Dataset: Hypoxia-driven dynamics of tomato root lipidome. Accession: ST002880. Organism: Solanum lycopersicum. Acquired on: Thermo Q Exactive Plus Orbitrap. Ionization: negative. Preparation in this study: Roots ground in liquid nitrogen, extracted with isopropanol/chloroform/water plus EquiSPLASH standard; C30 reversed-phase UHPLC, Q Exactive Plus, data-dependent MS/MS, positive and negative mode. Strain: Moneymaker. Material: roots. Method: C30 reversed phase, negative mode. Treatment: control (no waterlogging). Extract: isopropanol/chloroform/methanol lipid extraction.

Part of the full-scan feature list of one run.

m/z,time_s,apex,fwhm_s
176.912,1468,1.4e5,21
118.935,1468,1.3e5,27
115.960,1468,9.8e4,22
303.899,1468,9.1e4,10
222.878,1470,8.8e5,24
114.933,1470,5.8e5,21
720.456,1470,3.8e5,8
224.880,1470,3.7e5,23
162.892,1470,2.7e5,24
188.887,1470,2.5e5,24
336.856,1470,2.1e5,23
259.901,1470,1.7e5,21
145.926,1470,1.2e5,24
199.850,1470,1.1e5,21
201.858,1470,1.1e5,23
115.924,1470,1.1e5,24
112.946,1470,1.0e5,13
338.858,1470,8.7e4,21
116.931,1470,8.6e4,24
209.849,1472,1.4e5,23
335.856,1472,9.6e4,23
150.888,1472,9.3e4,21
119.923,1472,8.1e4,24
216.879,1473,5.2e5,23
212.849,1473,1.9e5,23
664.623,1473,1.6e5,8
210.848,1473,1.5e5,21
206.850,1473,1.5e5,19
208.848,1473,1.1e5,21
214.851,1473,9.7e4,21
211.850,1473,9.4e4,13
824.608,1473,9.2e4,6
190.888,1475,3.6e5,24
793.657,1475,1.5e5,6
828.650,1475,8.9e4,8
839.663,1475,8.6e4,6
439.052,1475,8.4e4,23
597.189,1476,1.9e5,23
210.916,1476,1.6e5,24
290.866,1476,1.2e5,23
768.673,1478,2.7e5,13
885.683,1478,2.1e5,10
926.686,1478,1.7e5,8
186.887,1478,1.4e5,24
330.857,1478,1.4e5,23
287.866,1478,9.3e4,23
214.909,1478,8.0e4,24
692.620,1480,7.7e5,6
118.923,1480,5.7e5,23
221.878,1480,3.5e5,24
226.978,1480,3.3e5,23
218.877,1480,3.2e5,23
415.224,1480,3.2e5,27
213.910,1480,2.6e5,24
184.889,1480,2.3e5,24
157.900,1480,1.8e5,24
159.893,1480,1.7e5,24
407.169,1480,1.4e5,23
194.878,1480,1.3e5,24
158.892,1480,1.1e5,23
190.880,1480,1.1e5,23
115.916,1480,8.0e4,26
997.748,1481,7.6e5,8
220.877,1481,6.3e5,23
219.878,1481,6.2e5,23
726.662,1481,4.7e5,8
136.890,1481,4.1e5,23
147.920,1481,2.9e5,595
187.888,1481,2.6e5,24
248.960,1481,2.6e5,11
130.928,1481,2.4e5,23
160.892,1481,2.2e5,24
196.878,1481,1.8e5,23
189.888,1481,1.6e5,23
112.980,1481,1.6e5,27
170.832,1481,1.5e5,8
192.890,1481,1.5e5,24
112.945,1481,1.5e5,16
135.894,1481,1.3e5,23
161.893,1481,1.2e5,23
164.895,1481,1.0e5,24
193.879,1481,9.9e4,26
979.718,1481,9.5e4,8
115.878,1481,9.1e4,24
164.888,1481,8.9e4,23
280.898,1481,8.4e4,11
168.835,1481,7.9e4,8
845.652,1483,5.1e5,8
680.620,1483,4.2e5,6
897.683,1483,1.4e5,8
235.085,1484,2.1e5,353
146.922,1486,4.4e5,78
852.640,1486,8.1e4,15
239.060,1488,6.7e5,6
165.040,1488,5.0e5,6
313.079,1488,4.9e5,6
223.028,1488,2.7e5,6
359.084,1488,1.1e5,6
314.078,1488,9.7e4,6
240.058,1488,8.9e4,6
285.065,1488,8.9e4,6
149.008,1488,8.5e4,6
817.651,1489,8.8e4,8
756.673,1491,5.7e5,7
113.023,1491,1.9e5,8
806.649,1491,1.0e5,13
237.080,1491,8.9e4,261
828.649,1493,8.6e5,6
741.625,1493,3.0e5,8
939.688,1494,1.1e5,19
551.199,1496,2.8e5,15
597.189,1496,2.7e5,15
980.769,1497,4.5e5,8
131.060,1497,1.9e5,834
926.709,1497,1.8e5,6
176.912,1497,1.7e5,19
287.866,1497,1.4e5,18
199.850,1497,9.4e4,19
116.932,1497,7.9e4,21
724.647,1499,6.5e5,8
736.647,1499,5.1e5,8
228.906,1499,3.1e5,18
854.665,1499,2.4e5,8
189.888,1499,2.1e5,21
112.980,1499,1.6e5,42
271.016,1499,1.5e5,13
197.963,1499,1.4e5,10
102.931,1499,1.4e5,21
112.946,1499,1.3e5,31
101.923,1499,1.2e5,23
583.137,1499,1.0e5,15
439.052,1499,1.0e5,16
193.038,1499,9.3e4,163
286.866,1499,8.5e4,11
303.899,1499,8.0e4,16
226.978,1501,7.4e5,15
101.932,1501,4.7e5,23
142.928,1501,4.3e5,21
117.918,1501,4.1e5,23
213.910,1501,3.9e5,16
162.892,1501,3.7e5,21
927.731,1501,2.7e5,6
280.898,1501,2.4e5,11
871.668,1501,2.3e5,6
336.856,1501,2.1e5,19
290.866,1501,2.0e5,16
248.849,1501,1.6e5,11
294.950,1501,1.4e5,11
246.852,1501,1.4e5,13
180.972,1501,1.3e5,13
198.880,1501,1.2e5,18
192.878,1501,9.6e4,19
115.915,1501,9.5e4,21
338.858,1501,9.4e4,21
214.909,1501,9.2e4,16
250.847,1501,8.3e4,13
187.888,1502,3.6e5,21
160.892,1502,2.6e5,21
159.893,1502,2.5e5,21
156.894,1502,2.5e5,19
145.930,1502,2.3e5,24
210.916,1502,2.1e5,16
407.169,1502,2.0e5,16
643.179,1502,1.8e5,16
134.921,1502,1.5e5,16
164.895,1502,1.4e5,19
160.990,1502,9.3e4,21
523.510,1502,8.1e4,23
216.879,1504,7.3e5,21
114.933,1504,5.7e5,18
190.888,1504,5.4e5,21
218.878,1504,4.6e5,19
221.878,1504,4.6e5,21
959.732,1504,2.4e5,6
170.832,1504,2.4e5,13
168.835,1504,2.0e5,15
194.878,1504,1.9e5,18
193.879,1504,1.8e5,18
259.901,1504,1.5e5,18
330.857,1504,1.4e5,19
164.888,1504,1.4e5,16
172.829,1504,1.2e5,11
162.887,1504,1.2e5,18
335.856,1504,1.1e5,16
119.923,1504,9.3e4,19
220.877,1506,8.5e5,21
219.878,1506,8.1e5,21
258.901,1506,6.6e5,19
929.712,1506,6.3e5,6
224.880,1506,5.3e5,21
200.858,1506,4.3e5,18
184.889,1506,3.3e5,21
192.890,1506,2.2e5,21
797.645,1506,1.8e5,6
334.855,1506,1.6e5,19
190.880,1506,1.4e5,19
333.856,1506,1.3e5,21
128.927,1506,1.0e5,23
146.927,1506,1.0e5,21
161.889,1506,9.4e4,18
